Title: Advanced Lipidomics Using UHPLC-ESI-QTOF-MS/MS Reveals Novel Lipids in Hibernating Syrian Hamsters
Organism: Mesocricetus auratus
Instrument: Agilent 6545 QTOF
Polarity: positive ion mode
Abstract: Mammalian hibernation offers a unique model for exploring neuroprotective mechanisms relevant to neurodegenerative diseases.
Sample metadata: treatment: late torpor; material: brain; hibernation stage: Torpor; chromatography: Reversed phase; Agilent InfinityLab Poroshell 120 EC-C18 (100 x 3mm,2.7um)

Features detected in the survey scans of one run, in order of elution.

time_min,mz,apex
12.45,854.727,7.6e2
12.46,1175.337,2.0e3
12.46,858.695,1.6e3
12.46,385.178,1.3e3
12.46,709.645,1.2e3
12.46,711.627,1.0e3
12.46,854.743,8.4e2
12.46,271.973,6.9e2
12.48,734.713,2.2e3
12.48,696.693,1.7e3
12.48,812.701,9.7e2
12.48,811.713,9.6e2
12.48,746.563,8.9e2
12.48,971.751,8.0e2
12.48,242.973,7.5e2
12.48,683.596,7.1e2
12.48,643.597,6.8e2
12.48,333.299,5.5e2
12.50,666.685,2.0e3
12.50,712.682,1.1e3
12.50,415.274,8.2e2
12.50,635.643,8.1e2
12.50,225.135,7.0e2
12.50,659.596,6.8e2
12.51,672.626,3.2e3
12.51,650.644,2.9e3
12.51,657.585,1.4e3
12.51,631.563,1.4e3
12.51,740.722,1.2e3
12.51,800.653,1.2e3
12.51,881.755,7.5e2
12.51,923.799,6.5e2
12.51,693.651,6.4e2
12.51,552.545,5.4e2
12.51,586.463,5.2e2
12.53,725.641,3.2e3
12.53,823.663,2.4e3
12.53,1111.373,2.0e3
12.53,1109.374,1.8e3
12.53,1068.347,1.3e3
12.53,627.602,1.1e3
12.53,767.433,7.9e2
12.53,374.326,7.6e2
12.53,1113.371,6.7e2
12.53,354.996,6.2e2
12.55,684.614,2.1e3
12.55,830.698,1.8e3
12.55,226.989,1.1e3
12.55,805.697,6.6e2
12.56,851.744,3.5e3
12.56,753.546,1.7e3
12.56,760.864,7.6e2
12.56,869.751,6.6e2
12.56,151.122,6.3e2
12.56,498.401,5.8e2
12.58,221.117,6.3e2
12.58,477.368,6.1e2
12.60,855.705,2.1e3
12.60,921.862,9.0e2
12.60,751.656,8.1e2
12.60,804.684,8.0e2
12.60,309.228,6.9e2
12.60,270.315,5.8e2
12.60,553.530,5.6e2
12.60,365.106,5.5e2
12.60,521.337,5.2e2
12.61,737.555,3.6e3
12.61,800.715,2.4e3
12.61,867.764,1.2e3
12.61,898.729,9.9e2
12.61,846.694,8.9e2
12.61,825.728,8.5e2
12.61,868.754,8.2e2
12.61,760.580,6.1e2
12.61,144.102,5.9e2
12.61,894.693,5.6e2
12.61,154.141,5.4e2
12.63,872.710,3.5e3
12.63,710.713,2.5e3
12.63,780.752,1.1e3
12.63,653.650,1.1e3
12.63,158.154,8.9e2
12.63,920.862,8.5e2
12.63,601.517,7.9e2
12.63,597.595,7.6e2
12.63,930.764,6.2e2
12.63,707.666,5.8e2
12.63,162.113,5.5e2
12.63,251.184,5.5e2
12.65,985.767,1.6e3
12.65,814.675,1.4e3
12.65,366.996,6.8e2
12.65,752.720,6.0e2
12.65,101.060,5.0e2
12.66,754.738,2.0e3
12.66,1184.394,2.0e3
12.66,1183.392,1.6e3
12.66,685.625,1.5e3
12.66,722.711,1.4e3
12.66,824.733,1.0e3
12.66,1144.366,1.0e3
12.66,110.084,9.0e2
12.66,718.667,8.9e2
12.66,1142.366,8.8e2
12.68,227.001,8.0e2
12.68,386.381,6.8e2
12.68,558.435,6.3e2
12.68,694.675,5.7e2
12.70,865.761,3.1e3
12.70,699.660,1.3e3
12.70,871.727,8.5e2
12.70,740.663,5.7e2
12.70,496.983,4.8e2
12.71,131.162,1.4e3
12.71,133.086,7.8e2
12.71,393.298,6.7e2
12.73,1276.352,3.3e3
12.73,880.779,2.3e3
12.75,869.720,3.1e3
12.75,717.579,9.7e2
12.75,262.981,8.8e2
12.75,129.107,8.3e2
12.75,839.748,7.8e2
12.76,739.658,9.1e2
12.76,469.317,6.7e2
12.78,817.610,3.5e3
12.78,1013.796,2.0e3
12.78,833.586,1.5e3
12.78,128.126,1.1e3
12.78,318.279,6.5e2
12.78,430.291,5.1e2
12.80,1257.412,1.6e3
12.80,603.534,1.0e3
12.80,740.714,1.0e3
12.80,1218.384,9.2e2
12.80,465.387,9.0e2
12.80,225.133,6.6e2
12.80,689.021,5.7e2
12.80,270.967,5.2e2
12.80,120.983,5.1e2
12.80,663.675,4.8e2
12.80,972.769,4.8e2
12.81,879.776,3.7e3
12.81,457.410,7.0e2
12.81,817.703,6.8e2
12.81,341.396,5.2e2
12.81,177.014,5.1e2
12.83,736.727,1.5e3
12.83,607.603,1.4e3
12.83,768.754,1.1e3
12.83,659.594,1.0e3
12.83,893.720,8.5e2
12.83,790.586,7.5e2
12.83,649.659,7.2e2
12.83,673.025,6.3e2
12.83,711.711,6.1e2
12.83,466.368,6.1e2
12.83,454.373,6.0e2
12.83,742.993,5.4e2
12.83,227.212,5.2e2
12.85,753.672,3.2e3
12.85,712.645,1.9e3
12.85,210.196,8.6e2
12.85,599.461,6.2e2
12.85,273.184,6.2e2
12.85,717.598,5.8e2
12.85,733.566,5.7e2
12.86,1350.371,2.6e3
12.86,427.388,6.4e2
12.88,861.676,2.6e3
12.88,779.689,1.7e3
12.88,738.661,1.1e3
12.88,309.228,7.4e2
12.90,655.632,1.2e3
12.90,226.991,1.2e3
12.90,847.663,1.2e3
12.90,863.636,8.1e2
12.90,950.894,5.9e2
12.91,469.393,1.6e3
12.91,1332.431,1.5e3
12.91,842.708,1.4e3
12.91,142.140,1.3e3
12.91,987.795,8.5e2
12.91,594.981,6.3e2
12.91,949.892,5.5e2
12.91,623.012,5.4e2
12.91,769.631,4.9e2
12.93,805.703,2.3e3
12.93,764.677,1.1e3
12.93,484.385,7.7e2
12.93,270.000,7.5e2
12.93,909.751,7.2e2
12.93,154.142,7.0e2
12.93,101.060,6.7e2
12.93,1058.859,6.1e2
12.93,824.752,5.7e2
12.93,696.437,5.5e2
12.95,893.792,2.1e3
12.95,908.810,1.3e3
12.95,808.781,7.9e2
